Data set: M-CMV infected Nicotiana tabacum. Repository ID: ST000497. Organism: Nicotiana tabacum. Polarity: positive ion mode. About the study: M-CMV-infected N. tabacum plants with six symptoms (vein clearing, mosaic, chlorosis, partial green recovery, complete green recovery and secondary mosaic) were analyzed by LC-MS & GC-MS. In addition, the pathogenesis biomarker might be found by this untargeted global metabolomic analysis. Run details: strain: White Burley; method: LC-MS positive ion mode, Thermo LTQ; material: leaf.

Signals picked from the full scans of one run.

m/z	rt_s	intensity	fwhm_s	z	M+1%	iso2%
564.3	300	3.7e4	3	1	45	-
888.7	300	3.7e4	2	1	33	-
300.2	300	3.1e4	3	-	-	-
905.7	300	2.6e4	2	-	-	-
910.8	300	2.3e4	8	-	-	-
115.0	300	1.9e4	23	-	-	-
926.7	300	1.6e4	4	-	-	-
436.3	300	1.4e4	5	-	-	-
537.3	300	1.4e4	7	-	-	-
460.4	300	1.3e4	3	-	-	-
312.1	300	4.9e4	2	-	-	-
617.6	300	4.5e4	3	1	47	18
235.1	300	4.3e4	2	-	-	-
342.2	300	2.5e4	6	-	-	-
857.9	300	2.2e4	7	-	-	-
882.6	300	1.8e4	3	-	-	-
633.5	300	1.5e4	2	-	-	-
903.4	300	1.3e4	3	-	-	-
183.1	300	7.0e4	2	-	-	-
887.8	300	3.1e4	4	-	-	-
298.2	300	2.7e4	4	-	-	-
485.1	300	2.6e4	3	-	-	-
268.2	300	1.9e4	5	-	-	-
486.3	300	1.9e4	3	-	-	-
352.3	300	1.9e4	5	-	-	-
519.5	300	1.8e4	5	-	-	-
481.1	300	1.4e4	4	-	-	-
525.5	301	5.6e4	5	1	34	22
904.6	301	3.3e4	3	-	-	-
456.3	301	2.9e4	4	-	-	-
953.7	301	2.3e4	3	1	42	-
873.8	301	2.3e4	3	-	-	-
461.6	301	2.0e4	3	-	-	-
623.1	301	1.5e4	3	-	-	-
667.5	301	1.3e4	3	-	-	-
601.6	301	1.3e4	6	-	-	-
872.9	301	1.3e4	3	-	-	-
271.3	301	5.3e4	2	-	-	-
266.1	301	5.0e4	2	-	-	-
322.2	301	4.8e4	3	-	-	-
995.6	301	4.0e4	4	1	67	-
520.2	301	3.9e4	4	-	-	-
810.0	301	1.9e4	3	-	-	-
292.3	301	1.5e4	3	-	-	-
457.4	301	1.4e4	6	-	-	-
361.4	302	7.0e4	4	1	36	-
244.2	302	6.8e4	2	-	-	-
364.5	302	4.3e4	2	-	-	-
789.8	302	2.6e4	2	-	-	-
188.1	302	2.5e4	5	-	-	-
813.7	302	2.1e4	12	-	-	-
509.5	302	2.0e4	9	-	-	-
273.3	302	1.9e4	6	-	-	-
664.6	302	1.8e4	2	-	-	-
219.2	302	1.7e4	19	-	-	-
786.7	302	1.5e4	2	-	-	-
765.6	302	1.5e4	2	-	-	-
902.8	302	1.4e4	2	-	-	-
805.8	302	1.4e4	8	-	-	-
541.5	302	1.3e4	9	-	-	-
272.4	302	4.3e4	4	-	-	-
826.4	302	3.1e4	4	1	39	-
251.2	302	3.1e4	3	-	-	-
237.2	302	2.4e4	9	-	-	-
243.4	302	2.2e4	9	-	-	-
413.4	302	2.1e4	5	-	-	-
816.6	302	2.1e4	4	-	-	-
818.9	302	1.6e4	5	-	-	-
663.5	302	1.5e4	4	-	-	-
737.8	302	1.5e4	5	-	-	-
669.6	302	1.4e4	9	-	-	-
327.5	303	5.9e4	5	-	-	-
711.6	303	2.7e4	3	-	-	-
264.2	303	1.8e4	4	-	-	-
423.4	303	1.4e4	17	-	-	-
412.2	303	1.4e4	4	-	-	-
843.0	303	1.3e4	6	-	-	-
349.4	303	7.0e4	2	-	-	-
335.4	303	4.6e4	2	-	-	-
355.5	303	3.2e4	4	-	-	-
840.7	303	3.0e4	2	-	-	-
465.2	303	2.6e4	2	-	-	-
615.5	303	2.4e4	12	-	-	-
879.2	303	2.1e4	3	-	-	-
483.4	303	2.0e4	3	-	-	-
469.4	303	1.8e4	2	-	-	-
410.2	303	1.8e4	3	-	-	-
478.4	303	1.7e4	2	-	-	-
464.4	303	1.6e4	3	-	-	-
828.6	303	1.6e4	3	-	-	-
829.6	303	1.6e4	2	-	-	-
684.0	303	1.6e4	2	-	-	-
503.2	303	1.6e4	3	-	-	-
686.1	303	1.5e4	9	-	-	-
611.2	303	1.4e4	7	-	-	-
637.2	303	1.4e4	7	-	-	-
764.6	303	1.4e4	8	-	-	-
991.0	303	5.5e4	2	-	-	-
812.7	303	4.0e4	4	-	-	-
996.0	303	3.7e4	3	-	-	-
